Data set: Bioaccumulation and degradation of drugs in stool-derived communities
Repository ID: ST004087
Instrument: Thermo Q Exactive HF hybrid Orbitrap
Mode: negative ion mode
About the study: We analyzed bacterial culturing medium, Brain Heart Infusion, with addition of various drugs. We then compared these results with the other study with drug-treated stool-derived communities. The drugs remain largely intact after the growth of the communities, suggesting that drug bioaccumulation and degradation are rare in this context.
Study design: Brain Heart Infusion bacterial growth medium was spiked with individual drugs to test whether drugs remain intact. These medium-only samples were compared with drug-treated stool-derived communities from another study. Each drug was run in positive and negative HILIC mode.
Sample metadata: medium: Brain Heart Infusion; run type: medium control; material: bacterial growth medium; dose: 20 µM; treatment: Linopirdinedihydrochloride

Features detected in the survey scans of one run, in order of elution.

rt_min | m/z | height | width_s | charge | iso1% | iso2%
0.34 | 187.941 | 9.0e5 | 2 | - | - | -
0.34 | 299.919 | 7.7e5 | 1 | - | - | -
0.34 | 173.926 | 7.3e5 | 2 | - | - | -
0.34 | 144.923 | 6.4e5 | 5 | - | - | -
0.34 | 232.931 | 4.3e5 | 3 | 1 | 16 | -
0.34 | 218.929 | 3.2e5 | 1 | - | - | -
0.34 | 265.851 | 2.9e5 | 1 | - | - | -
0.34 | 131.090 | 2.9e5 | 1 | - | - | -
0.34 | 362.876 | 2.6e5 | 2 | 1 | 23 | -
0.34 | 163.897 | 2.6e5 | 1 | - | - | -
0.34 | 221.903 | 2.6e5 | 1 | - | - | -
0.34 | 229.937 | 2.3e5 | 1 | - | - | -
0.34 | 150.941 | 2.1e5 | 1 | - | - | -
0.34 | 207.931 | 2.0e5 | 1 | - | - | -
0.34 | 129.936 | 1.8e5 | 3 | - | - | -
0.34 | 140.912 | 1.7e5 | 1 | - | - | -
0.34 | 192.928 | 1.5e5 | 8 | - | - | -
0.34 | 231.033 | 3.9e5 | 2 | - | - | -
0.34 | 240.911 | 3.1e5 | 4 | - | - | -
0.34 | 215.033 | 1.8e5 | 3 | - | - | -
0.34 | 277.021 | 1.6e5 | 1 | - | - | -
0.34 | 228.070 | 1.4e5 | 20 | - | - | -
0.34 | 197.963 | 1.3e5 | 2 | - | - | -
0.35 | 203.002 | 6.8e5 | 2 | - | - | -
0.35 | 100.933 | 6.7e5 | 6 | - | - | -
0.35 | 282.959 | 2.3e5 | 3 | - | - | -
0.35 | 112.963 | 1.9e5 | 2 | - | - | -
0.35 | 180.973 | 1.6e5 | 3 | - | - | -
0.36 | 587.383 | 5.1e5 | 2 | 1 | 35 | -
0.36 | 180.899 | 3.9e5 | 3 | - | - | -
0.36 | 258.916 | 3.9e5 | 8 | - | - | -
0.36 | 135.970 | 2.2e5 | 3 | - | - | -
0.36 | 188.986 | 2.2e5 | 2 | - | - | -
0.36 | 326.904 | 1.6e5 | 8 | - | - | -
0.36 | 170.870 | 1.5e5 | 3 | - | - | -
0.37 | 136.909 | 1.8e5 | 3 | - | - | -
0.37 | 220.147 | 4.7e5 | 2 | - | - | -
0.37 | 233.154 | 3.7e5 | 3 | - | - | -
0.37 | 180.030 | 3.5e5 | 2 | - | - | -
0.38 | 567.392 | 5.5e5 | 2 | 1 | 39 | -
0.38 | 365.216 | 4.7e5 | 2 | 1 | 30 | -
0.38 | 239.129 | 4.5e5 | 3 | - | - | -
0.38 | 381.211 | 3.4e5 | 2 | - | - | -
0.38 | 112.962 | 1.7e5 | 4 | - | - | -
0.38 | 583.387 | 1.4e5 | 3 | - | - | -
0.39 | 723.597 | 2.2e5 | 1 | - | - | -
0.39 | 128.959 | 1.5e5 | 6 | - | - | -
0.39 | 223.134 | 1.4e5 | 2 | - | - | -
0.40 | 403.307 | 1.4e6 | 2 | 1 | 22 | -
0.40 | 547.017 | 8.1e5 | 2 | 1 | 22 | 48
0.40 | 387.115 | 4.6e5 | 9 | - | - | -
0.40 | 104.034 | 4.3e5 | 9 | - | - | -
0.40 | 545.019 | 3.8e5 | 2 | - | - | -
0.40 | 498.230 | 1.6e5 | 2 | - | - | -
0.40 | 502.224 | 1.3e5 | 2 | - | - | -
0.40 | 365.247 | 7.2e5 | 2 | 1 | 20 | 27
0.40 | 417.286 | 5.4e5 | 2 | - | - | -
0.40 | 118.050 | 4.8e5 | 11 | - | - | -
0.40 | 179.056 | 3.7e5 | 13 | - | - | -
0.40 | 141.045 | 3.0e5 | 2 | - | - | -
0.40 | 186.056 | 2.9e5 | 2 | - | - | -
0.40 | 196.007 | 2.8e5 | 2 | - | - | -
0.40 | 260.060 | 2.8e5 | 2 | - | - | -
0.40 | 119.034 | 2.6e5 | 15 | - | - | -
0.40 | 470.198 | 1.5e5 | 2 | - | - | -
0.41 | 194.118 | 7.3e5 | 1 | - | - | -
0.41 | 228.103 | 6.2e5 | 2 | - | - | -
0.41 | 290.119 | 5.5e5 | 1 | - | - | -
0.41 | 309.171 | 5.0e5 | 2 | - | - | -
0.41 | 118.029 | 4.4e5 | 3 | - | - | -
0.41 | 323.014 | 1.9e5 | 6 | - | - | -
0.42 | 172.040 | 1.3e6 | 2 | - | - | -
0.42 | 180.066 | 1.2e6 | 2 | - | - | -
0.42 | 164.071 | 8.9e5 | 26 | - | - | -
0.42 | 122.024 | 8.3e5 | 2 | - | - | -
0.42 | 293.176 | 8.3e5 | 2 | - | - | -
0.42 | 214.087 | 8.3e5 | 1 | - | - | -
0.42 | 184.134 | 7.7e5 | 1 | - | - | -
0.42 | 276.124 | 7.4e5 | 2 | - | - | -
0.42 | 172.080 | 7.1e5 | 2 | - | - | -
0.42 | 198.150 | 6.8e5 | 2 | - | - | -
0.42 | 135.044 | 6.8e5 | 2 | - | - | -
0.42 | 166.087 | 5.7e5 | 2 | - | - | -
0.42 | 255.026 | 4.3e5 | 2 | - | - | -
0.42 | 367.231 | 3.6e5 | 2 | - | - | -
0.42 | 305.023 | 3.4e5 | 3 | - | - | -
0.42 | 253.145 | 3.4e5 | 1 | - | - | -
0.42 | 259.001 | 3.2e5 | 4 | - | - | -
0.42 | 341.208 | 3.1e5 | 2 | - | - | -
0.42 | 237.035 | 2.9e5 | 2 | - | - | -
0.42 | 291.008 | 2.5e5 | 5 | - | - | -
0.42 | 315.028 | 2.4e5 | 2 | - | - | -
0.42 | 283.021 | 2.3e5 | 3 | - | - | -
0.42 | 287.033 | 2.2e5 | 4 | - | - | -
0.42 | 333.018 | 2.2e5 | 5 | - | - | -
0.42 | 319.039 | 1.8e5 | 5 | - | - | -
0.42 | 240.124 | 1.8e5 | 2 | - | - | -
0.42 | 301.048 | 1.7e5 | 3 | - | - | -
0.42 | 199.097 | 1.6e5 | 4 | - | - | -
0.42 | 289.012 | 1.4e5 | 6 | - | - | -
0.42 | 221.004 | 1.4e5 | 2 | - | - | -
0.42 | 363.029 | 1.3e5 | 4 | - | - | -
0.42 | 205.009 | 1.3e5 | 27 | - | - | -
0.42 | 253.011 | 1.3e5 | 4 | - | - | -
0.42 | 349.013 | 1.3e5 | 5 | - | - | -
0.42 | 190.051 | 1.3e5 | 4 | - | - | -
0.42 | 149.024 | 1.3e6 | 2 | - | - | -
0.42 | 164.035 | 1.1e6 | 2 | - | - | -
0.42 | 277.184 | 1.1e6 | 2 | - | - | -
0.42 | 186.040 | 1.1e6 | 2 | - | - | -
0.42 | 123.008 | 9.8e5 | 2 | - | - | -
0.42 | 191.019 | 8.7e5 | 2 | - | - | -
0.42 | 181.050 | 8.3e5 | 2 | - | - | -
0.42 | 176.998 | 8.1e5 | 2 | - | - | -
0.42 | 291.200 | 7.7e5 | 2 | 1 | 12 | -
0.42 | 223.020 | 7.7e5 | 2 | - | - | -
0.42 | 313.177 | 7.6e5 | 2 | - | - | -
0.42 | 174.056 | 7.4e5 | 3 | - | - | -
0.42 | 459.280 | 7.3e5 | 2 | 1 | 26 | -
0.42 | 299.161 | 7.2e5 | 2 | - | - | -
0.42 | 209.004 | 7.1e5 | 2 | - | - | -
0.42 | 172.991 | 6.9e5 | 2 | - | - | -
0.42 | 241.010 | 6.5e5 | 3 | - | - | -
0.42 | 428.186 | 6.5e5 | 2 | 1 | 21 | -
0.42 | 153.019 | 6.2e5 | 2 | - | - | -
0.42 | 214.108 | 5.8e5 | 2 | - | - | -
0.42 | 92.995 | 5.2e5 | 2 | - | - | -
0.42 | 305.216 | 5.1e5 | 3 | - | - | -
0.42 | 205.029 | 5.1e5 | 2 | - | - | -
0.42 | 155.873 | 4.8e5 | 2 | - | - | -
0.42 | 273.017 | 4.6e5 | 4 | - | - | -
0.42 | 260.096 | 4.4e5 | 2 | - | - | -
0.42 | 109.029 | 4.1e5 | 2 | - | - | -
0.42 | 354.240 | 4.0e5 | 2 | - | - | -
0.42 | 266.964 | 4.0e5 | 2 | - | - | -
0.42 | 173.093 | 4.0e5 | 2 | - | - | -
0.42 | 137.023 | 4.0e5 | 2 | - | - | -
0.42 | 256.192 | 3.5e5 | 2 | - | - | -
0.42 | 214.145 | 3.4e5 | 2 | - | - | -
0.42 | 178.050 | 3.0e5 | 2 | - | - | -
0.42 | 239.015 | 2.7e5 | 2 | - | - | -
0.42 | 141.016 | 2.6e5 | 2 | - | - | -
0.42 | 207.008 | 2.6e5 | 2 | - | - | -
0.42 | 251.015 | 2.6e5 | 2 | - | - | -
0.42 | 299.016 | 2.6e5 | 2 | - | - | -
0.42 | 219.008 | 2.5e5 | 2 | - | - | -
0.42 | 301.012 | 2.5e5 | 4 | - | - | -
0.42 | 221.024 | 2.3e5 | 2 | - | - | -
0.42 | 269.006 | 2.3e5 | 2 | - | - | -
0.42 | 188.071 | 2.3e5 | 5 | - | - | -
0.42 | 325.185 | 2.2e5 | 5 | - | - | -
0.42 | 204.993 | 2.1e5 | 2 | - | - | -
0.42 | 271.021 | 2.1e5 | 3 | - | - | -
0.42 | 311.169 | 2.0e5 | 4 | - | - | -
0.42 | 173.022 | 1.9e5 | 3 | - | - | -
0.42 | 175.002 | 1.9e5 | 3 | - | - | -
0.42 | 249.019 | 1.9e5 | 2 | - | - | -
0.42 | 236.999 | 1.8e5 | 3 | - | - | -
0.42 | 171.007 | 1.7e5 | 2 | - | - | -
0.42 | 313.032 | 1.7e5 | 2 | - | - | -
0.42 | 331.022 | 1.6e5 | 3 | - | - | -
0.42 | 257.006 | 1.6e5 | 3 | - | - | -
0.42 | 485.101 | 1.6e5 | 2 | - | - | -
0.42 | 192.066 | 1.6e5 | 3 | - | - | -
0.42 | 319.003 | 1.6e5 | 5 | - | - | -
0.42 | 179.082 | 1.5e5 | 3 | - | - | -
0.42 | 347.034 | 1.5e5 | 6 | - | - | -
0.42 | 321.018 | 1.4e5 | 27 | - | - | -
0.42 | 211.134 | 1.4e5 | 1 | - | - | -
0.42 | 182.007 | 1.4e5 | 3 | - | - | -
0.42 | 152.996 | 1.4e5 | 3 | - | - | -
0.42 | 297.037 | 1.4e5 | 3 | - | - | -
0.42 | 227.129 | 1.4e5 | 3 | - | - | -
0.42 | 233.024 | 1.4e5 | 3 | - | - | -
0.42 | 253.030 | 1.4e5 | 2 | - | - | -
0.42 | 235.003 | 1.4e5 | 2 | - | - | -
0.42 | 165.066 | 1.4e5 | 5 | - | - | -
0.42 | 317.007 | 1.4e5 | 3 | - | - | -
0.42 | 254.990 | 1.3e5 | 3 | - | - | -
0.42 | 381.019 | 1.3e5 | 3 | - | - | -
0.42 | 267.010 | 1.3e5 | 2 | - | - | -
0.42 | 259.191 | 1.3e5 | 2 | - | - | -
0.43 | 229.098 | 1.4e6 | 4 | 1 | 18 | -
0.43 | 144.991 | 1.3e6 | 2 | - | - | -
0.43 | 153.022 | 1.1e6 | 2 | - | - | -
0.43 | 226.018 | 1.1e6 | 2 | - | - | -
0.43 | 79.956 | 9.4e5 | 2 | - | - | -
0.43 | 249.153 | 9.1e5 | 2 | - | - | -
0.43 | 102.948 | 9.0e5 | 9 | - | - | -
0.43 | 215.038 | 8.7e5 | 2 | - | - | -
0.43 | 217.018 | 8.0e5 | 2 | - | - | -
0.43 | 336.859 | 7.6e5 | 2 | - | - | -
0.43 | 201.022 | 7.2e5 | 2 | - | - | -
0.43 | 135.970 | 7.2e5 | 2 | - | - | -
0.43 | 224.935 | 7.0e5 | 2 | - | - | -
0.43 | 249.985 | 6.4e5 | 2 | - | - | -
0.43 | 235.926 | 6.4e5 | 2 | - | - | -
0.43 | 128.996 | 4.6e5 | 2 | - | - | -
0.43 | 230.013 | 4.3e5 | 2 | - | - | -
0.43 | 239.997 | 3.8e5 | 2 | - | - | -
